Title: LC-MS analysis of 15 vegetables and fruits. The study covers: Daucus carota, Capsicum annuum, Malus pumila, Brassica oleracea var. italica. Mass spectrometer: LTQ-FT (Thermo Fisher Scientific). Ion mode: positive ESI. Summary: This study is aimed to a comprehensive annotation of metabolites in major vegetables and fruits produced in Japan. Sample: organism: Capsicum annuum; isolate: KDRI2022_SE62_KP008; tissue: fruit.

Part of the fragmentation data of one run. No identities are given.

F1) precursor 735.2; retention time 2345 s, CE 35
mz,intensity
284.3,6
379.1,100
528.1,2
540.5,4
563.8,2
572.3,3
573.1,3
582.3,8
586.2,1
633.4,3
637.4,2
640.2,2
647.6,3
654.9,4
664.5,3
691.5,4
695.4,5
700.8,3
708.0,2
716.0,4
717.2,5
719.6,2

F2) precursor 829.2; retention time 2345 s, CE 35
mz,intensity
303.0,21
345.3,11
387.2,12
449.1,40
491.2,13
551.2,32
575.1,16
613.1,22
631.1,17
643.1,18
649.2,12
660.9,28
679.1,21
683.1,83
696.9,100
721.3,18
725.3,10
741.6,9
805.7,13
806.3,13
810.9,57
818.3,21

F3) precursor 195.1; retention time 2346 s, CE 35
mz,intensity
138.0,2
176.9,100

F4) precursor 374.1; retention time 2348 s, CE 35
mz,intensity
132.0,14
194.9,18
208.0,2
218.8,2
220.0,3
243.0,16
300.1,3
307.7,2
314.2,2
328.1,3
328.7,2
330.4,2
336.3,2
338.0,6
339.2,2
343.5,4
344.1,24
348.7,2
355.9,100
356.7,10
364.7,3
365.8,2

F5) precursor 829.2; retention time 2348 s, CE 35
mz,intensity
302.9,14
435.0,12
449.1,24
461.2,16
473.2,14
491.2,12
551.1,41
592.9,15
631.0,15
643.1,12
649.0,14
679.1,34
683.1,40
697.0,100
721.0,19
792.8,17
796.9,12
800.4,12
802.4,24
805.6,15
811.0,79
817.8,14

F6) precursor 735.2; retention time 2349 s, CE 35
mz,intensity
284.1,6
347.4,1
379.1,100
419.0,1
572.2,2
582.4,8
583.3,2
608.3,1
611.1,2
627.7,4
631.7,2
663.9,2
667.5,3
670.6,3
672.5,3
675.4,2
695.5,3
706.2,3
708.5,2
710.5,1
716.4,7
719.0,1

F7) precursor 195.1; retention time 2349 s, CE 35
mz,intensity
138.0,2
176.9,100

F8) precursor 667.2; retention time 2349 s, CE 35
mz,intensity
395.2,2
401.3,3
407.2,1
419.3,3
425.2,7
443.1,51
461.1,4
529.2,4
535.3,1
547.2,2
559.2,3
569.1,2
577.1,16
581.3,1
583.2,6
587.2,1
595.1,2
601.1,11
613.1,35
631.1,62
649.2,100

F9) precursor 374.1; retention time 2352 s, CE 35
mz,intensity
132.0,28
148.0,2
195.0,12
215.1,3
225.0,6
241.4,2
242.5,7
243.1,22
268.1,2
286.4,2
287.4,2
311.0,3
326.0,4
328.2,5
329.2,3
336.2,2
338.1,13
343.2,3
344.1,14
356.0,100
357.1,8
361.4,5

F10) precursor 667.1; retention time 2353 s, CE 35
mz,intensity
371.0,1
395.2,3
401.1,4
407.2,1
419.2,4
425.2,5
443.2,55
461.1,3
529.1,5
535.3,1
547.1,2
559.2,3
569.3,2
577.2,13
583.2,8
587.3,1
595.2,2
601.2,11
613.2,34
631.1,63
649.1,100

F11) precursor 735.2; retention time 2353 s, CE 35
mz,intensity
284.2,4
379.2,100
407.2,2
427.1,3
540.9,1
582.4,5
584.9,2
631.6,4
641.0,1
656.4,2
657.5,2
659.7,2
664.1,5
667.7,2
668.9,2
690.5,3
696.1,2
703.3,5
716.5,3
717.8,2
718.8,7
725.5,2

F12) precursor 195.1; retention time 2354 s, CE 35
mz,intensity
138.0,2
177.0,100

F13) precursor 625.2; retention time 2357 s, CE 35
mz,intensity
317.1,26
445.2,1
463.2,6
479.0,100

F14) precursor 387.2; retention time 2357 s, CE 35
mz,intensity
177.1,9
190.0,5
195.0,20
207.1,7
208.1,28
225.1,14
226.1,33
299.3,5
315.4,4
328.2,4
334.1,9
338.9,3
344.2,4
345.3,3
352.2,21
358.9,18
360.0,4
370.0,100
371.2,24
373.4,3
379.5,10
383.1,4

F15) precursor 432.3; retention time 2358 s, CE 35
mz,intensity
135.0,1
149.1,5
151.1,2
161.1,4
163.1,1
189.1,10
207.1,79
224.9,39
300.2,2
310.6,1
311.3,2
368.8,18
369.5,2
386.4,18
387.0,56
396.4,2
414.0,3
415.3,100

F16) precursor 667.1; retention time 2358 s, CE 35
mz,intensity
371.0,1
395.1,1
401.3,3
407.1,1
419.3,4
425.2,8
443.2,46
460.9,2
529.2,4
535.2,1
547.2,1
559.2,3
577.1,12
583.3,4
595.1,1
601.2,8
613.1,32
623.1,1
631.1,56
635.1,1
649.1,100
650.3,1

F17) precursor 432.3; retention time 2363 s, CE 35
mz,intensity
135.1,1
147.0,1
149.1,6
161.0,2
162.9,4
165.1,2
189.0,11
207.0,100
216.1,1
224.8,50
234.1,3
236.1,2
252.1,2
269.9,2
368.3,9
369.0,28
385.2,2
386.8,90
414.3,3
415.3,28
425.6,1

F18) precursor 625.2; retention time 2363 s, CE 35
mz,intensity
317.1,22
359.3,2
427.1,2
445.0,1
463.2,7
479.1,100
606.4,1
607.2,1

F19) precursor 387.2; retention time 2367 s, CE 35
mz,intensity
195.0,17
206.9,22
208.1,51
225.9,45
279.9,7
307.1,15
315.5,7
316.4,6
325.4,9
328.1,9
343.4,10
352.1,27
353.1,7
360.2,10
361.1,11
369.2,16
370.1,100
371.2,62
373.8,19
377.1,6
379.2,13
379.9,9

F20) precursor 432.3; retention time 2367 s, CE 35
mz,intensity
133.0,1
149.0,9
161.1,2
165.1,1
189.1,9
198.2,1
207.1,96
216.1,3
224.9,53
234.1,5
236.0,2
251.3,1
252.1,3
270.1,7
368.6,25
369.3,10
386.8,100
405.1,4
413.6,3
414.3,5
415.2,24
419.6,2

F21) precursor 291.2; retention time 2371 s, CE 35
mz,intensity
125.0,1
237.2,38
255.0,42
273.1,100

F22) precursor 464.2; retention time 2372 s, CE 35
mz,intensity
147.2,11
153.0,91
209.2,10
284.8,23
286.3,12
292.5,24
294.2,9
295.0,100
302.1,18
323.2,38
335.0,59
351.4,28
375.0,16
387.0,13
411.2,15
418.5,25
429.2,20
435.8,19
437.4,17
438.3,30
446.2,78
451.4,16

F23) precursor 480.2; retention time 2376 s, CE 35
mz,intensity
137.0,4
161.1,3
163.0,4
175.0,6
179.1,4
187.1,4
193.1,14
205.0,8
234.9,6
282.0,6
291.1,6
297.1,3
300.1,17
311.1,9
313.1,3
323.2,15
327.2,7
329.2,8
341.1,60
359.0,100
421.2,3
462.1,13

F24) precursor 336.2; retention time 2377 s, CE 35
mz,intensity
164.9,2
183.0,2
196.9,4
215.0,27
273.0,1
291.0,100
304.1,2
318.2,2

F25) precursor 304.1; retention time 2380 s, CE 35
mz,intensity
268.0,3
286.0,100

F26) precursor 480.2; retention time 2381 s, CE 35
mz,intensity
137.0,4
161.0,4
162.9,3
175.1,3
187.1,3
193.1,11
204.9,6
217.2,3
235.1,12
279.1,3
282.1,4
291.2,6
300.1,13
311.1,8
323.2,14
327.1,5
329.3,5
341.1,51
359.0,100
461.1,3
462.0,13
462.7,2

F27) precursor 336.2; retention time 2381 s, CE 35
mz,intensity
121.9,1
164.9,4
183.0,5
196.9,9
215.0,66
255.1,1
273.0,3
291.1,100
304.0,5
318.2,4
327.1,1

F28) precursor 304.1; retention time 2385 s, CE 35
mz,intensity
268.1,3
286.1,100

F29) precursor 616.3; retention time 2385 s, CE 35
mz,intensity
271.1,8
371.4,8
383.1,30
385.3,23
401.1,100
402.8,12
415.3,8
454.2,33
469.2,8
475.3,8
535.0,11
545.1,8
548.5,7
557.8,10
559.7,8
562.9,41
567.1,15
580.5,16
586.5,8
597.7,8
598.4,33
606.9,18

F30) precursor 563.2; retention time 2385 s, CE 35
mz,intensity
167.0,6
187.0,4
217.1,8
231.1,23
247.0,8
323.7,4
369.1,3
383.3,17
385.2,100
391.2,4
400.2,18
401.1,73
405.2,4
455.3,4
508.9,4
511.1,3
518.3,4
527.2,18
544.3,36
545.3,36
546.4,5
551.8,4

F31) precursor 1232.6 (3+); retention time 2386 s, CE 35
mz,intensity
1007.1,30
1101.6,34
1106.3,100
1130.4,27
1150.3,27
1174.9,38
1200.3,26
1200.9,26
1201.8,39
1205.3,36
1256.0,33
1296.6,54
1305.7,61
1320.6,38
1388.0,40
1408.5,64
1487.7,28
1499.6,47
1503.5,23
1618.7,48
1772.0,46
1955.6,54

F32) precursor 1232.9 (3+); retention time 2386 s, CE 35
mz,intensity
1023.4,19
1056.3,15
1070.1,37
1084.4,32
1085.2,17
1106.1,23
1109.1,12
1126.6,11
1184.4,12
1196.4,21
1202.3,100
1205.5,12
1214.9,22
1296.6,69
1305.5,39
1306.2,21
1323.0,17
1369.8,11
1443.7,49
1459.5,15
1669.3,24
1712.3,21

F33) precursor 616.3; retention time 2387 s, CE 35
mz,intensity
231.0,6
325.1,5
330.2,7
353.0,6
383.1,29
385.2,17
393.5,5
401.1,100
412.8,6
419.1,5
454.2,9
486.4,5
527.3,5
545.2,5
562.8,40
580.4,15
585.0,5
593.8,6
598.2,18
599.3,7
600.4,5
602.4,5

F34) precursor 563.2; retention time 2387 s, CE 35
mz,intensity
167.0,7
186.9,2
199.0,3
217.2,3
231.0,14
247.1,3
321.3,5
369.1,10
377.1,3
382.7,10
383.3,13
385.1,100
400.4,9
401.1,39
414.3,3
488.4,4
490.9,2
517.3,3
525.6,9
527.1,7
544.3,13
545.1,48

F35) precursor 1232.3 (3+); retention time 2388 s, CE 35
mz,intensity
475.2,33
599.6,22
640.2,24
820.2,21
869.3,31
907.4,25
993.8,32
1038.0,21
1049.1,33
1069.2,68
1101.2,34
1181.3,26
1189.4,62
1195.4,21
1200.8,21
1202.2,55
1209.8,24
1332.8,43
1368.1,24
1527.3,54
1545.8,100
1561.4,32

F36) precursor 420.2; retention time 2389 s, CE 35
mz,intensity
179.0,4
273.1,100
291.1,19
308.1,3
345.1,4
401.7,4
402.4,2

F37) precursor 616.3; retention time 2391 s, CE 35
mz,intensity
249.2,5
351.3,5
369.2,8
371.3,4
383.1,20
385.2,26
401.1,100
402.7,5
413.2,4
418.1,6
419.2,14
454.2,5
527.0,5
536.5,4
562.8,77
572.8,7
580.5,7
584.4,5
594.2,10
597.0,4
598.3,9
606.6,5

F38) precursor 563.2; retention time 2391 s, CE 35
mz,intensity
167.0,3
187.0,5
217.1,5
231.0,17
247.1,7
297.1,3
316.3,5
353.2,3
368.6,3
369.2,8
382.7,7
383.3,22
385.2,100
401.0,71
425.3,3
476.6,3
509.2,4
527.1,13
544.4,26
545.2,25
553.4,3
554.5,4

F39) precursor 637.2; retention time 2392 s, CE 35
mz,intensity
310.4,25
311.3,20
312.2,19
391.1,14
457.4,17
468.4,17
475.1,34
505.4,34
508.3,29
539.2,25
543.6,18
552.4,14
553.2,14
579.5,16
592.5,14
598.9,14
606.2,23
607.5,14
608.9,18
618.0,21
619.2,100
625.6,30

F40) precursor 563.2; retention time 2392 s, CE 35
mz,intensity
309.3,12
332.1,10
369.2,21
370.3,16
383.3,26
384.4,42
385.2,98
386.1,100
401.1,83
402.3,69
407.1,18
435.3,23
458.3,12
503.2,21
510.2,11
515.7,20
528.3,20
545.2,36
546.1,57
547.2,9
551.5,10
555.3,14

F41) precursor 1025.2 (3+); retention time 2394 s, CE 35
mz,intensity
768.3,18
795.8,14
820.5,22
868.8,13
969.5,15
972.0,21
1000.1,24
1015.7,14
1073.5,100
1145.5,13
1159.5,18
1172.4,19
1215.7,24
1219.7,18
1224.2,33
1281.2,26
1336.5,20
1345.7,100
1420.7,19
1429.6,37
1537.3,16
1807.0,14

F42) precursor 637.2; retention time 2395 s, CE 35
mz,intensity
309.8,33
310.5,18
327.6,13
474.1,21
487.3,16
505.3,28
508.3,27
539.5,14
552.9,15
558.4,16
562.0,35
576.8,15
577.4,16
583.5,34
592.3,21
607.0,15
609.9,19
618.4,62
619.3,100
625.8,16
627.7,14
628.6,18

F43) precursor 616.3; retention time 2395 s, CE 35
mz,intensity
309.5,13
369.2,11
383.5,12
384.3,29
385.2,19
386.1,42
402.0,100
403.6,10
447.3,12
455.0,15
483.1,8
498.7,12
504.6,8
515.4,11
516.9,8
530.4,10
564.0,20
564.9,17
589.7,10
598.1,14
599.1,43
608.5,11

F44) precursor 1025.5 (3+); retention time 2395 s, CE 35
mz,intensity
718.1,17
768.4,26
810.8,14
856.5,11
1073.5,100
1074.2,28
1109.2,21
1159.7,13
1216.6,23
1224.0,19
1224.6,18
1272.2,21
1273.1,13
1281.5,17
1323.6,11
1336.6,15
1345.7,70
1346.6,15
1420.8,33
1429.7,47
1537.5,34
1538.7,12

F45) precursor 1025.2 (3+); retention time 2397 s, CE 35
mz,intensity
701.7,18
707.3,13
768.4,24
875.3,16
925.1,13
1003.2,16
1011.4,13
1043.1,12
1073.7,100
1090.6,13
1109.1,15
1209.3,13
1220.3,22
1220.9,16
1224.2,26
1281.2,25
1283.9,13
1345.6,17
1420.6,23
1429.5,49
1430.7,13
1434.8,19

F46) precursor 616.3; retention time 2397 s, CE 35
mz,intensity
258.0,11
301.0,16
339.1,10
385.8,45
400.9,22
402.1,100
454.3,11
509.1,14
519.1,19
521.8,11
531.7,14
550.9,11
562.6,11
563.9,41
573.1,11
578.4,42
581.0,31
584.9,13
598.9,64
599.5,30
600.6,20
605.2,19

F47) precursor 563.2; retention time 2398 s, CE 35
mz,intensity
231.1,21
246.9,9
313.2,9
369.1,9
370.3,12
379.4,8
383.3,16
384.2,20
385.2,100
386.1,82
401.1,73
402.2,58
465.5,8
515.8,33
527.5,11
536.5,11
545.5,31
546.2,64
547.2,9
549.8,17
554.6,9
555.7,13

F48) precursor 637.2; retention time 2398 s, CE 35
mz,intensity
309.5,43
310.4,26
411.0,15
468.6,24
474.4,17
486.6,45
488.9,15
504.6,25
505.9,35
508.4,65
522.4,14
540.5,18
548.5,16
562.1,21
579.4,17
591.1,39
606.7,23
609.3,21
614.8,22
616.7,39
619.1,100
624.8,25

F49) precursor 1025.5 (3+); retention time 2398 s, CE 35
mz,intensity
634.1,13
768.6,30
820.0,15
856.7,13
927.2,25
1052.3,18
1073.5,84
1074.2,17
1109.1,40
1135.2,16
1224.3,34
1273.6,14
1281.2,19
1285.7,14
1309.4,16
1337.3,23
1345.3,42
1346.0,16
1429.8,100
1434.5,13
1537.5,13
1638.7,24

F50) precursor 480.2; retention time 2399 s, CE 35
mz,intensity
137.0,4
161.1,3
175.0,2
187.1,3
193.0,7
205.0,8
235.0,10
259.2,2
279.0,4
282.2,4
291.0,7
299.9,13
309.2,6
311.1,12
323.2,17
327.1,5
329.2,4
341.2,45
359.0,100
444.1,2
458.0,4
462.2,9

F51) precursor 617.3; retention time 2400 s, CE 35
mz,intensity
265.0,12
275.2,11
386.1,40
401.3,45
402.2,70
441.3,24
444.4,11
455.0,14
471.4,11
485.6,14
510.4,11
528.3,11
534.4,13
540.3,11
563.6,33
573.6,15
581.1,85
587.9,23
599.2,100
602.9,12
604.7,20
608.2,43

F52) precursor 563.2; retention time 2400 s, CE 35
mz,intensity
337.2,15
363.1,12
369.3,22
370.4,14
383.1,17
384.1,15
385.2,77
386.2,100
392.0,16
401.2,98
402.1,59
475.5,16
504.4,17
510.2,15
528.1,14
535.0,12
540.2,12
545.5,32
546.4,72
547.2,13
550.0,13
551.8,14

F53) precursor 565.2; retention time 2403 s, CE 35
mz,intensity
445.2,10
446.2,2
451.2,1
457.1,11
458.3,2
469.2,5
470.2,2
481.1,5
482.2,1
493.2,2
499.1,17
500.3,4
511.1,6
512.2,1
529.2,16
530.1,4
547.1,100
548.1,22

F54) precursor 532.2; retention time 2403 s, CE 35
mz,intensity
412.2,1
436.2,1
496.2,4
514.2,100

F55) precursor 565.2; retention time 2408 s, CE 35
mz,intensity
445.2,10
446.2,2
451.2,2
457.2,11
458.2,2
469.2,6
470.3,1
481.1,5
482.2,1
493.1,1
499.2,17
500.2,3
511.1,6
512.1,1
529.2,16
530.1,4
547.2,100
548.1,18

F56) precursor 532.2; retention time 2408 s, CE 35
mz,intensity
412.2,2
496.3,4
514.2,100

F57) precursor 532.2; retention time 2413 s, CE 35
mz,intensity
412.2,1
436.1,1
496.3,4
514.2,100

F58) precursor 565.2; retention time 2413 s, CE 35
mz,intensity
445.1,10
446.2,3
451.2,1
457.1,11
458.2,3
469.2,5
470.2,2
481.1,4
482.1,2
493.2,2
499.1,17
500.2,5
511.1,5
512.2,2
515.1,2
529.2,16
530.3,6
547.1,100
548.1,30

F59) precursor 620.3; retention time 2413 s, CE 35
mz,intensity
270.2,5
288.2,5
414.2,3
432.3,11
450.2,100
458.3,23
466.4,1
468.3,8
584.5,2
602.3,12

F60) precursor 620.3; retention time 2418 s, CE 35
mz,intensity
270.1,5
288.2,4
306.1,1
372.3,1
414.3,6
432.2,15
440.4,1
450.2,100
458.4,28
466.2,2
468.3,10
576.4,1
591.4,1
602.4,14
607.8,3

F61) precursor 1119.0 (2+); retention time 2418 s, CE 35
mz,intensity
576.4,32
950.2,35
950.8,27
1001.9,28
1038.9,44
1039.7,100
1046.1,61
1048.2,46
1072.0,37
1083.7,44
1099.8,25
1101.6,79
1106.4,32
1170.8,27
1193.5,44
1194.1,43
1285.1,28
1326.8,38
1385.6,35
1452.2,30
1558.9,61
1775.9,29

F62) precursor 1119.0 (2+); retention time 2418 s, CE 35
mz,intensity
443.3,12
514.4,10
718.2,8
852.3,19
957.4,13
981.5,16
995.8,28
1038.2,10
1045.3,41
1056.4,100
1181.5,96
1256.5,28
1280.6,11
1385.4,32
1519.6,23
1581.6,9
1648.6,15
1652.5,13
1723.7,30
1794.5,55
1878.6,13
1990.5,7

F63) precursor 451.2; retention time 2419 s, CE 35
mz,intensity
189.1,14
235.1,5
263.0,18
331.1,5
347.3,2
348.1,3
358.0,8
376.1,100
405.0,1
415.3,1
433.2,11
442.1,1
